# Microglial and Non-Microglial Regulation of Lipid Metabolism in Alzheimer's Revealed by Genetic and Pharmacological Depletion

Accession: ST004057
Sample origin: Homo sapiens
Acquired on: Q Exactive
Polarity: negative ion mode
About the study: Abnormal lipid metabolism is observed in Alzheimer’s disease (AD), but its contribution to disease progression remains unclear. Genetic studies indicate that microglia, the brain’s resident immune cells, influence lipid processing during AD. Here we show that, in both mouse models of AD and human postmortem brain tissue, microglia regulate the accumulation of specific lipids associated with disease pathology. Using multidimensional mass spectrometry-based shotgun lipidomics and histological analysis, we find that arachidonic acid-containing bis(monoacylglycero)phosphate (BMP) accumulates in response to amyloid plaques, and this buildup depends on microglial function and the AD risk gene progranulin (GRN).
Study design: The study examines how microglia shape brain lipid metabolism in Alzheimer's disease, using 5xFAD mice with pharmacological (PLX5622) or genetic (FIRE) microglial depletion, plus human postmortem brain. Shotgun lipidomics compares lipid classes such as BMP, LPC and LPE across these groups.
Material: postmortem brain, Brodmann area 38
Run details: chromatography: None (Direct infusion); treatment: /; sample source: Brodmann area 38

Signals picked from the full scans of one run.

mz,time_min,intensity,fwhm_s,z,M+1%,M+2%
856.922,1.26,4.4e4,8,-,-,-
596.351,1.26,3.9e4,4,-,-,-
901.536,1.26,3.7e4,10,-,-,-
724.444,1.26,3.6e4,3,-,-,-
714.465,1.26,3.6e4,7,-,-,-
824.654,1.26,3.4e4,3,-,-,-
692.443,1.26,3.0e4,6,-,-,-
821.850,1.26,2.9e4,6,-,-,-
617.941,1.26,4.7e4,4,-,-,-
610.446,1.26,4.1e4,5,-,-,-
714.307,1.26,4.1e4,4,-,-,-
723.450,1.26,3.5e4,5,-,-,-
847.637,1.26,3.5e4,3,-,-,-
803.338,1.26,3.5e4,4,-,-,-
976.921,1.26,3.3e4,5,-,-,-
824.569,1.26,3.1e4,3,-,-,-
678.458,1.27,4.1e4,6,-,-,-
604.357,1.27,3.8e4,9,-,-,-
640.942,1.27,3.3e4,6,-,-,-
823.575,1.27,3.0e4,2,-,-,-
678.458,1.33,4.6e4,5,-,-,-
915.579,1.33,3.1e4,3,-,-,-
591.224,1.33,3.4e4,3,-,-,-
828.568,1.34,4.1e4,3,-,-,-
879.599,1.34,3.9e4,8,-,-,-
592.305,1.34,3.8e4,12,-,-,-
851.519,1.34,3.6e4,5,-,-,-
892.637,1.34,3.2e4,3,-,-,-
603.317,1.35,5.1e4,44,-,-,-
823.525,1.35,4.7e4,19,-,-,-
691.521,1.35,4.2e4,3,-,-,-
712.434,1.35,4.1e4,3,-,-,-
975.525,1.35,4.0e4,6,-,-,-
728.506,1.35,3.9e4,8,-,-,-
770.946,1.36,5.0e4,5,-,-,-
702.509,1.36,4.6e4,17,-,-,-
884.593,1.36,4.5e4,8,-,-,-
872.833,1.36,4.5e4,9,-,-,-
776.430,1.36,4.2e4,5,-,-,-
943.795,1.36,4.2e4,16,-,-,-
805.600,1.36,3.7e4,8,-,-,-
630.535,1.36,3.6e4,4,-,-,-
759.288,1.36,3.4e4,4,-,-,-
577.250,1.36,3.3e4,6,-,-,-
679.354,1.36,3.3e4,5,-,-,-
878.489,1.37,5.2e4,12,-,-,-
734.465,1.37,5.2e4,4,-,-,-
596.466,1.37,5.0e4,25,-,-,-
590.183,1.37,5.0e4,17,-,-,-
856.563,1.37,4.9e4,15,-,-,-
862.646,1.37,4.5e4,15,-,-,-
756.375,1.37,4.4e4,6,-,-,-
587.365,1.37,4.4e4,5,-,-,-
854.490,1.37,3.9e4,9,-,-,-
684.535,1.37,3.9e4,10,-,-,-
750.476,1.37,3.8e4,12,-,-,-
583.452,1.37,3.7e4,4,-,-,-
739.375,1.37,3.1e4,7,-,-,-
930.626,1.37,3.1e4,6,-,-,-
646.608,1.38,4.8e4,7,-,-,-
603.266,1.38,3.5e4,3,-,-,-
718.459,1.38,3.4e4,5,-,-,-
993.535,1.38,3.0e4,4,-,-,-
567.530,1.40,5.1e4,19,-,-,-
572.476,1.40,5.0e4,17,-,-,-
690.100,1.40,4.7e4,13,-,-,-
844.599,1.40,4.3e4,12,-,-,-
750.931,1.40,4.3e4,3,-,-,-
890.924,1.40,4.1e4,8,-,-,-
559.467,1.40,3.7e4,8,-,-,-
874.600,1.41,5.0e4,9,-,-,-
823.575,1.41,4.9e4,8,-,-,-
836.936,1.41,4.7e4,4,-,-,-
577.450,1.41,4.5e4,6,-,-,-
796.507,1.41,4.4e4,7,-,-,-
782.490,1.41,4.3e4,9,-,-,-
929.541,1.41,4.3e4,29,-,-,-
867.508,1.41,4.2e4,8,-,-,-
777.504,1.41,4.2e4,5,-,-,-
664.342,1.41,4.0e4,9,-,-,-
968.935,1.41,4.0e4,7,-,-,-
910.931,1.41,3.8e4,4,-,-,-
901.619,1.41,3.7e4,4,-,-,-
887.470,1.41,3.6e4,4,-,-,-
643.378,1.41,3.1e4,3,-,-,-
678.902,1.43,4.7e4,6,-,-,-
701.524,1.45,5.2e4,11,-,-,-
820.556,1.45,4.5e4,9,-,-,-
812.573,1.45,4.3e4,12,-,-,-
948.833,1.45,3.3e4,8,-,-,-
782.527,1.46,4.5e4,9,-,-,-
851.519,1.46,3.6e4,3,-,-,-
722.464,1.46,5.0e4,6,-,-,-
841.494,1.46,4.8e4,10,-,-,-
607.381,1.46,4.6e4,8,-,-,-
577.436,1.46,4.4e4,4,-,-,-
810.938,1.46,4.2e4,3,-,-,-
847.524,1.46,4.1e4,12,-,-,-
595.883,1.47,4.0e4,5,-,-,-
869.547,1.47,3.5e4,7,-,-,-
868.592,1.48,4.5e4,19,-,-,-
714.307,1.48,3.3e4,9,-,-,-
552.268,1.49,5.1e4,15,-,-,-
699.490,1.49,4.8e4,16,-,-,-
889.569,1.49,4.8e4,15,-,-,-
644.834,1.49,4.5e4,6,-,-,-
794.943,1.49,4.3e4,9,-,-,-
551.185,1.50,5.3e4,34,-,-,-
856.923,1.50,5.2e4,14,-,-,-
714.996,1.50,5.0e4,8,-,-,-
760.435,1.50,4.7e4,9,-,-,-
905.510,1.50,4.7e4,9,-,-,-
727.368,1.50,4.7e4,21,-,-,-
766.564,1.50,4.1e4,12,-,-,-
627.446,1.50,4.1e4,5,-,-,-
893.423,1.50,4.1e4,8,-,-,-
634.331,1.50,3.3e4,6,-,-,-
560.301,1.51,5.0e4,15,-,-,-
975.525,1.51,4.8e4,5,-,-,-
793.495,1.51,4.6e4,15,-,-,-
728.554,1.51,4.4e4,21,-,-,-
802.509,1.51,4.3e4,12,-,-,-
553.087,1.51,4.2e4,4,-,-,-
723.450,1.51,4.0e4,6,-,-,-
700.981,1.51,3.7e4,5,-,-,-
786.558,1.52,4.8e4,2,-,-,-
710.966,1.52,4.1e4,15,-,-,-
991.911,1.52,3.9e4,10,-,-,-
988.835,1.52,3.4e4,3,-,-,-
600.941,1.53,5.2e4,4,-,-,-
660.547,1.53,5.0e4,19,-,-,-
821.849,1.53,4.5e4,13,-,-,-
694.950,1.53,4.0e4,14,-,-,-
581.273,1.53,3.5e4,4,-,-,-
646.608,1.53,3.3e4,10,-,-,-
915.634,1.54,4.5e4,8,-,-,-
891.920,1.55,5.2e4,19,-,-,-
664.341,1.55,4.6e4,4,-,-,-
878.490,1.55,4.5e4,10,-,-,-
745.496,1.55,4.5e4,7,-,-,-
824.570,1.55,4.4e4,9,-,-,-
827.512,1.55,4.3e4,4,-,-,-
676.437,1.55,4.2e4,15,-,-,-
756.376,1.55,4.2e4,4,-,-,-
788.575,1.55,4.2e4,17,-,-,-
774.932,1.55,4.1e4,10,-,-,-
740.936,1.55,4.1e4,8,-,-,-
854.491,1.55,4.1e4,12,-,-,-
566.437,1.55,4.0e4,4,-,-,-
845.558,1.55,3.8e4,5,-,-,-
752.508,1.55,3.5e4,6,3,204,-
622.952,1.55,3.4e4,3,-,-,-
718.461,1.55,3.3e4,5,-,-,-
956.915,1.56,5.2e4,16,-,-,-
630.954,1.56,4.7e4,13,-,-,-
836.937,1.56,4.6e4,3,-,-,-
700.934,1.59,4.5e4,3,-,-,-
576.783,1.59,3.9e4,5,-,-,-
990.916,1.60,4.2e4,13,-,-,-
948.834,1.60,3.4e4,3,-,-,-
812.573,1.60,3.2e4,6,-,-,-
956.559,1.62,3.8e4,18,-,-,-
577.436,1.62,3.3e4,6,-,-,-
609.448,1.63,4.8e4,9,-,-,-
607.381,1.63,4.7e4,5,-,-,-
934.656,1.64,4.6e4,6,-,-,-
901.619,1.64,4.0e4,3,-,-,-
978.544,1.64,3.4e4,3,-,-,-
957.780,1.64,2.9e4,6,-,-,-
787.561,1.65,3.7e4,4,-,-,-
629.541,1.65,3.4e4,6,-,-,-
817.927,1.67,4.2e4,12,-,-,-
862.646,1.67,3.2e4,6,-,-,-
622.952,1.67,2.9e4,9,-,-,-
767.931,1.67,4.7e4,19,-,-,-
625.949,1.67,3.6e4,6,-,-,-
909.922,1.68,4.9e4,10,1,74,-
770.946,1.68,4.9e4,6,-,-,-
608.280,1.68,4.9e4,22,-,-,-
778.895,1.68,4.2e4,4,-,-,-
750.930,1.68,4.1e4,14,-,-,-
684.535,1.68,3.7e4,8,-,-,-
793.495,1.68,3.7e4,5,-,-,-
745.496,1.68,3.5e4,5,-,-,-
794.942,1.68,2.9e4,4,-,-,-
577.450,1.69,4.7e4,23,-,-,-
586.859,1.69,4.6e4,23,-,-,-
581.428,1.69,4.4e4,8,-,-,-
836.936,1.69,4.0e4,12,-,-,-
740.935,1.69,3.9e4,3,-,-,-
556.299,1.69,3.7e4,17,-,-,-
721.495,1.69,3.6e4,14,-,-,-
802.509,1.69,3.4e4,8,-,-,-
560.301,1.69,3.2e4,9,-,-,-
728.898,1.70,5.2e4,6,-,-,-
780.524,1.70,5.1e4,5,1,71,-
593.231,1.70,4.5e4,15,-,-,-
587.497,1.70,4.5e4,7,-,-,-
905.510,1.70,4.1e4,14,-,-,-
592.305,1.70,4.0e4,6,-,-,-
